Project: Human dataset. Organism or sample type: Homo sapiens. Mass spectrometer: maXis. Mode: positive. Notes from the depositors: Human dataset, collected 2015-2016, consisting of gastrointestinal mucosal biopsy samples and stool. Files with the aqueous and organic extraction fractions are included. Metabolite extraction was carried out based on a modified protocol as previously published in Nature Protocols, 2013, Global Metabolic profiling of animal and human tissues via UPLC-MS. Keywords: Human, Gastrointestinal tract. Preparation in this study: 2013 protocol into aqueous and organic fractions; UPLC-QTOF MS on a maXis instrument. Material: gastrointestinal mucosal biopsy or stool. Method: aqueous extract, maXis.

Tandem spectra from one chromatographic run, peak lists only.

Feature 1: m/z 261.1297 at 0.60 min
102.061: 7
108.055: 7
118.917: 6
119.084: 7
122.070: 7
127.055: 7
127.089: 7
129.102: 10
130.083: 9
136.920: 9
142.098: 6
143.981: 7
144.120: 7
157.097: 9
158.035: 7
164.921: 7
168.078: 7
170.056: 10
184.974: 7
188.920: 7
197.130: 6
209.133: 7
213.128: 7
220.052: 7
220.123: 6
226.109: 7
241.165: 7
261.129: 100

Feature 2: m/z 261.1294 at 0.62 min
105.069: 8
110.023: 8
116.068: 8
120.081: 9
125.069: 8
131.013: 9
132.097: 9
136.076: 18
139.046: 8
140.075: 8
147.108: 8
151.896: 10
152.085: 8
153.067: 10
157.067: 9
159.122: 10
161.890: 11
169.111: 9
169.129: 8
172.138: 8
185.098: 16
189.834: 11
195.118: 8
197.127: 8
236.062: 8
242.999: 8
243.917: 9
261.129: 100

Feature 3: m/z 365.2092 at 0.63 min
129.101: 64
130.086: 37
136.062: 17
141.101: 29
147.111: 72
156.076: 20
157.096: 77
167.083: 29
169.093: 28
173.125: 25
175.123: 18
181.093: 25
185.052: 18
185.091: 45
185.165: 88
208.105: 19
209.089: 41
212.134: 18
213.161: 25
226.118: 32
227.096: 19
238.116: 22
239.123: 19
256.131: 29
262.138: 100
263.141: 21
284.122: 75
333.175: 43

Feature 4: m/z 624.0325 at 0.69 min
393.969: 4
475.991: 4
477.987: 5
540.004: 13
558.014: 5
622.029: 100

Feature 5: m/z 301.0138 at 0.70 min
107.059: 10
108.067: 30
146.069: 3
159.078: 5
160.085: 4
165.066: 5
168.056: 4
169.061: 10
170.068: 3
185.081: 44
186.088: 100
187.090: 13
198.083: 3
204.031: 15
206.028: 7
219.040: 11
221.057: 67
222.058: 15
223.053: 16

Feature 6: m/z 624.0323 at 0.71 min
393.969: 3
477.988: 5
540.004: 15
558.014: 5
622.029: 100

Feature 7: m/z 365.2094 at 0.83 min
129.101: 43
130.086: 40
141.101: 37
147.112: 38
157.096: 80
167.080: 18
169.097: 22
184.106: 10
185.090: 49
185.163: 38
186.162: 12
208.109: 12
209.093: 13
213.155: 17
226.117: 13
238.117: 30
244.128: 26
245.114: 13
254.111: 9
256.129: 13
262.138: 100
263.140: 9
264.142: 10
284.123: 58
302.132: 13
333.174: 46
334.175: 11
343.158: 10

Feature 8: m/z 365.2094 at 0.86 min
110.069: 9
129.101: 49
130.085: 59
131.091: 10
141.101: 40
147.111: 68
157.095: 100
159.075: 10
167.081: 37
169.096: 28
175.117: 11
185.091: 69
185.163: 81
186.165: 16
187.069: 14
209.089: 16
213.156: 16
226.117: 23
238.119: 22
244.127: 23
245.113: 22
256.124: 22
262.137: 82
263.142: 18
284.122: 63
285.125: 9
333.174: 57
334.175: 12

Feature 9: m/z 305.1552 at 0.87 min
107.059: 10
108.069: 13
110.068: 18
111.089: 9
112.019: 18
120.080: 29
125.076: 9
129.881: 9
132.099: 12
138.059: 9
139.086: 10
142.046: 9
143.036: 11
144.081: 11
147.024: 9
166.056: 9
185.082: 27
186.088: 38
187.091: 14
190.006: 9
190.101: 9
206.027: 8
208.034: 9
223.058: 18
235.018: 12
268.170: 10
277.141: 9
305.154: 100

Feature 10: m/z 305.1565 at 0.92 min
101.110: 6
106.856: 7
108.070: 12
115.052: 10
120.080: 9
129.100: 7
130.071: 9
136.068: 6
142.050: 7
143.059: 9
143.121: 7
145.059: 11
146.056: 8
148.039: 7
151.087: 6
158.028: 12
161.011: 7
167.999: 6
170.092: 7
185.032: 7
186.091: 14
187.091: 7
187.856: 6
209.151: 6
223.057: 11
227.102: 9
246.070: 7
305.155: 100

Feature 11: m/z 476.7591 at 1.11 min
110.070: 44
112.055: 14
129.102: 21
130.086: 25
136.061: 20
152.057: 31
164.118: 20
166.059: 32
167.089: 15
185.053: 15
196.133: 15
203.065: 27
209.136: 19
220.103: 16
227.103: 17
231.092: 19
237.135: 32
258.144: 27
282.151: 20
283.150: 22
290.148: 14
300.158: 100
301.163: 40
328.767: 17
332.208: 19
346.086: 16
384.692: 16
390.221: 15

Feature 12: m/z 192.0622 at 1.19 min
91.057: 5
100.019: 5
105.004: 4
107.047: 9
110.973: 5
116.043: 6
117.057: 15
117.978: 5
118.064: 22
119.047: 10
120.044: 4
123.973: 4
128.048: 5
129.050: 10
131.895: 4
133.033: 11
133.051: 9
135.043: 4
136.949: 5
138.066: 5
144.067: 6
146.059: 100
147.062: 18
149.970: 5
162.064: 5
162.905: 5
173.026: 8
190.039: 5

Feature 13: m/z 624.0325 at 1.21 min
477.988: 5
540.005: 10
558.015: 4
622.029: 100

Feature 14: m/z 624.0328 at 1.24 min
477.988: 6
540.005: 13
558.015: 4
622.029: 100

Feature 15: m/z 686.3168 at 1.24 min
112.048: 10
136.063: 9
147.118: 13
152.055: 18
155.081: 19
157.095: 9
184.098: 9
213.085: 9
220.096: 10
226.150: 16
231.261: 11
242.104: 9
244.164: 62
261.129: 30
270.117: 13
282.190: 10
301.184: 30
302.186: 12
385.061: 11
398.236: 100
399.240: 23
529.792: 10
557.093: 12
602.036: 26
603.543: 10
612.218: 9
622.030: 23
686.315: 45

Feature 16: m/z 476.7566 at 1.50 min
110.070: 70
111.074: 25
112.047: 28
129.066: 30
130.086: 41
137.063: 22
147.113: 25
152.055: 55
164.113: 37
166.060: 100
170.063: 24
175.120: 32
178.132: 22
187.108: 27
199.106: 42
209.137: 44
220.104: 51
223.156: 30
227.099: 30
237.132: 75
241.125: 24
258.141: 48
276.154: 58
290.156: 34
300.159: 27
350.219: 26
351.214: 22
427.221: 39

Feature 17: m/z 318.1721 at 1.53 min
102.054: 24
110.070: 100
129.099: 15
130.083: 33
138.066: 17
146.057: 13
147.111: 17
156.075: 13
158.087: 15
164.119: 25
166.059: 74
167.119: 14
168.064: 13
178.133: 21
194.119: 15
195.073: 18
199.107: 20
206.126: 16
209.137: 46
210.144: 13
220.108: 50
223.152: 35
227.102: 30
237.133: 75
238.137: 28
251.148: 25
258.143: 24
316.177: 28

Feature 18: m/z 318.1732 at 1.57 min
102.054: 12
110.070: 100
111.073: 29
112.072: 14
129.102: 26
130.061: 12
130.085: 52
146.062: 13
164.115: 35
166.061: 65
167.081: 11
176.119: 15
178.132: 20
188.071: 12
195.075: 10
199.105: 14
201.111: 13
209.139: 43
220.108: 26
223.155: 40
227.101: 13
237.133: 85
238.135: 14
241.126: 11
251.149: 27
258.144: 37
290.158: 21
316.178: 12

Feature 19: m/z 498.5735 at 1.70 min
97.028: 14
110.033: 13
112.054: 19
113.056: 10
121.088: 11
135.028: 15
135.056: 10
136.032: 10
136.062: 46
142.089: 15
146.064: 14
152.055: 100
153.053: 20
159.077: 11
162.065: 12
177.029: 15
205.094: 10
272.173: 10
288.037: 13
306.040: 25
324.249: 11
348.063: 20
352.986: 13
368.004: 11
386.015: 15
395.157: 11
416.693: 10
428.034: 12

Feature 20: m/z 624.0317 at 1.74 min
393.970: 4
455.987: 4
475.992: 4
477.988: 5
540.005: 15
558.014: 5
622.029: 100

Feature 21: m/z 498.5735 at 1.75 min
58.919: 11
95.030: 16
99.057: 15
112.046: 11
113.050: 10
120.080: 10
130.044: 11
135.032: 17
136.062: 58
152.056: 100
153.058: 20
162.061: 11
176.993: 16
177.031: 18
178.056: 12
184.061: 10
228.996: 11
231.041: 13
251.031: 10
255.003: 12
275.030: 13
291.149: 11
306.045: 20
349.061: 12
367.999: 16
386.011: 14
420.235: 11
428.031: 14

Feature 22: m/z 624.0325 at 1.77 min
393.969: 3
475.993: 3
477.988: 5
540.005: 14
558.016: 4
622.029: 100

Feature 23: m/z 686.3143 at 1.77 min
127.096: 12
142.848: 11
152.054: 22
153.043: 11
155.096: 11
227.177: 10
243.120: 16
244.163: 22
245.165: 16
261.124: 21
296.954: 9
301.186: 25
302.190: 9
336.982: 10
348.075: 9
380.233: 12
398.238: 100
399.239: 24
400.237: 12
402.744: 11
425.070: 10
440.903: 12
483.775: 10
622.027: 22
622.084: 10
623.031: 12
635.959: 9
686.316: 34

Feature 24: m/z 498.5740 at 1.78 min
112.047: 24
130.035: 9
136.059: 51
152.056: 100
153.062: 14
156.077: 8
162.065: 10
167.083: 9
169.106: 10
173.094: 9
178.063: 11
179.049: 12
194.103: 9
243.043: 12
252.083: 8
257.124: 9
261.124: 13
288.036: 22
306.052: 17
324.231: 9
338.167: 10
348.067: 11
368.002: 11
368.079: 9
386.010: 21
406.178: 8
437.151: 14
482.029: 9

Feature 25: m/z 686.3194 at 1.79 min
136.068: 23
146.060: 16
152.056: 42
192.075: 14
197.130: 16
226.155: 24
228.032: 14
244.164: 33
261.128: 38
300.148: 15
301.055: 15
301.188: 44
302.187: 18
311.947: 16
321.050: 15
339.171: 16
396.042: 14
397.741: 17
398.237: 100
399.243: 24
425.145: 22
463.508: 18
540.006: 18
580.038: 14
622.019: 26
623.036: 18
679.759: 15
686.320: 53

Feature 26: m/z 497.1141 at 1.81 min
66.046: 10
112.049: 38
120.084: 11
135.031: 19
136.059: 38
137.072: 10
152.055: 100
153.056: 14
162.067: 28
177.031: 19
178.062: 10
186.084: 14
190.060: 12
213.055: 9
251.098: 12
257.070: 14
274.174: 9
275.093: 12
287.049: 11
288.040: 17
288.135: 10
289.042: 10
292.698: 9
306.053: 15
355.339: 9
367.995: 10
386.013: 22
420.072: 16

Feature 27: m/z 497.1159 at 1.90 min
95.028: 9
112.049: 17
120.079: 7
129.103: 7
135.027: 11
136.061: 28
137.049: 11
143.083: 7
152.056: 100
153.058: 10
162.064: 14
166.208: 7
176.997: 10
179.023: 10
184.107: 10
220.080: 7
235.778: 6
288.035: 16
306.037: 11
306.060: 10
324.686: 8
332.871: 7
367.997: 9
420.082: 8
421.091: 7
454.212: 7
477.169: 7
482.029: 10

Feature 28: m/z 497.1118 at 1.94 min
94.042: 7
110.044: 7
111.118: 7
112.050: 24
120.079: 7
130.049: 8
135.028: 15
136.061: 40
152.056: 100
162.064: 17
167.085: 7
175.051: 9
177.030: 20
187.108: 8
284.167: 7
288.034: 30
288.081: 7
306.047: 16
313.107: 7
335.090: 8
342.143: 8
348.068: 7
377.710: 7
386.009: 15
386.144: 7
420.086: 8
427.183: 7
437.146: 7

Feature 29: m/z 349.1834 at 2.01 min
110.069: 16
112.050: 11
113.071: 10
113.980: 10
124.110: 11
127.093: 11
129.101: 10
131.111: 10
136.061: 24
137.063: 12
152.055: 14
162.062: 13
168.071: 10
169.075: 11
170.043: 11
170.990: 12
172.917: 11
177.098: 10
178.026: 11
182.076: 13
183.124: 10
195.115: 11
224.075: 12
286.147: 10
305.131: 10
309.148: 10
327.979: 10
349.182: 100

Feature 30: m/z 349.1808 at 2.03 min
92.042: 8
93.044: 13
104.049: 7
110.085: 6
111.072: 6
112.025: 6
112.050: 7
112.076: 6
116.074: 7
120.079: 12
143.041: 7
146.062: 6
152.053: 6
158.090: 6
166.944: 6
185.082: 6
190.056: 6
195.088: 7
197.130: 7
201.119: 7
212.102: 6
240.083: 6
253.098: 7
260.851: 8
265.841: 7
272.015: 7
314.177: 6
349.181: 100

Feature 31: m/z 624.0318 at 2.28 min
393.969: 4
455.986: 3
477.988: 4
540.005: 11
558.014: 4
622.029: 100

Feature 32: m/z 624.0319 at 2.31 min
393.969: 3
477.987: 5
540.004: 12
558.015: 4
622.029: 100

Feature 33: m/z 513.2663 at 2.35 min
112.049: 83
129.103: 34
133.078: 14
135.030: 19
136.075: 24
143.081: 23
150.077: 16
152.055: 100
153.035: 17
163.035: 15
172.068: 24
173.123: 25
175.072: 23
181.061: 16
195.004: 14
195.075: 18
208.068: 21
234.117: 19
242.070: 14
269.157: 20
274.187: 14
285.173: 14
311.175: 14
323.158: 25
357.907: 14
367.161: 16
376.157: 18
469.208: 14

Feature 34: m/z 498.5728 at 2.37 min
97.028: 9
103.058: 9
112.049: 26
115.087: 12
129.064: 11
135.030: 16
136.062: 20
140.080: 7
150.084: 7
152.055: 100
153.059: 15
160.001: 7
162.063: 10
167.053: 7
172.107: 7
175.122: 7
176.995: 8
177.031: 7
195.023: 8
224.143: 7
239.101: 8
251.152: 7
288.039: 18
301.200: 8
306.050: 8
320.099: 8
350.153: 7
359.933: 7

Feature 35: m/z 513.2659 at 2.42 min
97.026: 20
110.034: 12
112.051: 37
129.100: 25
133.060: 11
135.029: 17
148.058: 15
150.074: 10
152.055: 100
162.064: 16
166.074: 10
167.081: 14
175.072: 11
197.128: 12
199.106: 16
208.117: 16
223.846: 10
227.129: 10
242.094: 10
245.123: 10
267.159: 10
283.136: 11
334.116: 12
342.953: 11
394.134: 11
397.186: 12
408.240: 10
489.761: 10

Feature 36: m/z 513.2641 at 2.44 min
102.051: 10
111.076: 9
112.050: 36
129.069: 9
131.080: 8
134.046: 8
135.032: 25
136.074: 14
147.107: 9
152.056: 100
157.095: 17
159.122: 9
165.056: 12
168.079: 8
172.105: 8
175.119: 13
177.088: 9
211.130: 10
246.154: 9
248.075: 9
266.124: 9
300.111: 8
303.124: 9
373.657: 11
373.980: 9
382.104: 8
468.240: 8
476.230: 9

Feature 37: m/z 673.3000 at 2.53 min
101.072: 10
113.031: 10
120.082: 10
136.062: 11
151.096: 10
152.054: 59
155.098: 10
174.100: 9
187.071: 21
202.085: 10
205.122: 10
215.103: 10
229.117: 9
230.111: 11
245.075: 15
245.110: 100
246.113: 20
266.127: 9
273.085: 9
300.149: 23
313.086: 10
328.811: 9
335.149: 14
341.114: 9
342.117: 10
429.206: 15
505.945: 11
670.344: 11

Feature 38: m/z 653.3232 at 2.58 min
120.079: 21
122.075: 14
129.099: 19
130.087: 14
136.063: 26
138.115: 14
152.058: 23
152.077: 16
157.068: 13
175.119: 30
201.122: 19
230.742: 15
235.074: 13
239.114: 15
244.160: 17
259.142: 20
285.093: 14
286.178: 14
297.177: 13
303.052: 26
351.166: 15
446.224: 19
488.080: 18
537.618: 14
580.008: 20
609.300: 15
635.320: 22
653.321: 100

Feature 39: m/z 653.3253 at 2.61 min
110.071: 13
112.046: 10
120.080: 17
136.059: 23
137.071: 10
146.059: 12
152.056: 32
175.122: 11
203.102: 12
259.138: 20
274.144: 8
303.043: 14
306.046: 17
318.145: 9
348.066: 8
360.180: 9
378.167: 14
386.010: 11
388.158: 8
479.087: 21
483.054: 9
485.683: 8
573.279: 9
610.273: 9
618.288: 11
622.044: 9
636.311: 12
653.325: 100

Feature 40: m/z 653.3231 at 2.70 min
93.046: 10
110.071: 44
120.079: 35
121.083: 12
127.087: 13
129.105: 11
136.061: 16
152.053: 29
155.081: 16
156.074: 12
167.092: 11
175.118: 33
212.110: 10
231.107: 12
258.146: 12
259.103: 13
259.136: 23
277.117: 11
349.158: 11
360.152: 14
361.196: 9
378.171: 10
389.190: 9
544.275: 21
583.299: 9
635.315: 13
641.314: 13
653.322: 100

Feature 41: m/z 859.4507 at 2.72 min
110.071: 25
127.036: 11
156.075: 16
169.131: 23
195.085: 15
239.122: 15
246.182: 23
247.185: 12
270.179: 12
283.173: 12
311.170: 56
315.207: 11
343.196: 13
360.229: 12
389.099: 13
398.200: 16
401.165: 13
404.170: 15
435.680: 12
448.528: 12
500.235: 21
539.317: 13
556.341: 12
557.350: 13
622.025: 13
750.323: 14
857.410: 15
859.451: 100

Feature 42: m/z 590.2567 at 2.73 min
110.070: 100
112.075: 15
116.086: 14
129.101: 42
141.100: 23
146.060: 15
155.081: 21
156.073: 17
181.064: 20
181.108: 24
183.147: 16
199.069: 20
199.107: 13
209.103: 21
217.079: 19
224.103: 13
241.078: 15
242.108: 13
256.125: 13
303.144: 56
341.166: 13
362.196: 14
374.176: 15
394.217: 13
397.182: 24
425.170: 22
588.307: 13
590.256: 29

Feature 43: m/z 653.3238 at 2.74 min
110.070: 100
111.073: 9
122.070: 12
127.088: 11
129.101: 10
136.061: 10
152.056: 21
155.080: 12
156.074: 15
162.101: 9
167.091: 14
173.094: 9
195.086: 23
246.098: 10
252.141: 9
321.163: 11
321.659: 8
349.174: 16
360.141: 11
361.194: 9
369.684: 12
386.013: 11
389.192: 10
390.192: 10
407.196: 10
544.257: 9
641.311: 11
653.319: 41

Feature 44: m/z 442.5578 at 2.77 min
107.049: 18
110.070: 100
127.049: 17
129.100: 38
130.068: 20
130.084: 15
136.062: 52
143.119: 19
152.056: 44
156.075: 21
169.102: 16
175.117: 34
178.054: 18
183.115: 16
195.082: 42
195.114: 15
198.086: 17
212.118: 16
213.084: 27
215.143: 18
217.088: 16
226.152: 22
229.130: 18
233.161: 17
240.139: 17
244.169: 23
257.137: 17
259.142: 17

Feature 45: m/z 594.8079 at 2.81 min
93.044: 12
104.050: 11
110.070: 100
127.086: 16
129.102: 21
136.075: 12
141.097: 15
155.081: 26
156.076: 21
159.074: 11
167.090: 15
172.103: 23
178.060: 18
195.085: 24
207.121: 12
212.101: 15
213.081: 11
235.115: 29
252.130: 14
258.146: 12
261.120: 12
275.121: 16
293.136: 12
349.157: 16
361.197: 16
389.188: 12
403.709: 12
537.217: 12

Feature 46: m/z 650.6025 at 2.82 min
110.070: 100
126.053: 9
127.085: 20
129.102: 8
136.061: 14
152.056: 21
155.080: 9
156.076: 13
166.058: 11
167.089: 15
172.108: 9
181.104: 10
195.085: 26
195.110: 12
207.122: 10
213.081: 9
231.092: 8
235.119: 11
264.140: 12
270.114: 9
275.129: 13
321.158: 12
349.165: 10
361.024: 11
361.197: 16
407.206: 9
544.260: 11
545.259: 9

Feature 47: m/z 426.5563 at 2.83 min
110.071: 78
120.078: 42
127.087: 24
129.101: 100
130.051: 29
130.090: 33
136.076: 62
139.047: 33
147.114: 33
152.057: 29
153.097: 27
155.079: 30
158.094: 23
175.117: 29
183.145: 24
185.164: 42
199.109: 28
203.098: 33
209.091: 24
213.128: 33
235.117: 30
258.144: 26
259.146: 25
273.099: 28
328.149: 30
331.195: 27
377.201: 54
405.232: 44

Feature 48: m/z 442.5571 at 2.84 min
93.044: 6
110.071: 100
111.071: 6
120.081: 16
129.101: 27
130.084: 17
136.058: 11
147.112: 9
152.057: 9
183.109: 7
195.086: 8
201.121: 11
212.111: 9
216.096: 7
225.098: 9
227.098: 6
233.121: 6
257.140: 20
258.147: 6
264.108: 7
282.119: 7
285.134: 9
286.132: 7
355.176: 9
363.703: 6
369.172: 8
398.176: 7
400.161: 11

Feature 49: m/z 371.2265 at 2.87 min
110.070: 100
129.102: 62
132.078: 21
133.086: 57
138.096: 21
141.099: 27
155.115: 24
156.079: 27
171.116: 22
173.127: 65
175.116: 36
176.085: 20
183.116: 21
195.078: 37
222.130: 20
229.152: 35
235.118: 19
242.182: 26
244.098: 20
259.133: 19
271.940: 21
287.119: 26
297.986: 20
298.086: 20
305.128: 40
318.988: 34
323.144: 30
332.933: 25

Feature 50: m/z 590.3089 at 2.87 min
110.071: 83
129.101: 100
130.084: 19
136.076: 15
147.112: 15
155.082: 33
156.076: 29
167.093: 36
167.118: 21
173.091: 17
183.149: 17
185.090: 18
195.082: 16
195.108: 19
203.103: 17
213.085: 16
223.080: 16
226.122: 16
231.095: 23
240.131: 28
241.086: 19
252.162: 14
258.107: 27
258.143: 26
292.138: 15
313.182: 24
442.227: 15
486.236: 17

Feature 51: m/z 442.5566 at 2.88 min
110.070: 100
111.071: 11
120.080: 26
129.101: 39
130.086: 16
147.112: 20
152.056: 18
158.089: 13
170.060: 11
171.071: 11
175.120: 12
197.097: 11
199.109: 14
200.102: 11
201.123: 15
212.117: 17
246.095: 10
257.138: 18
263.102: 18
264.109: 13
267.147: 11
285.131: 12
338.193: 14
354.159: 13
397.683: 19
400.156: 13
420.183: 12
432.191: 12
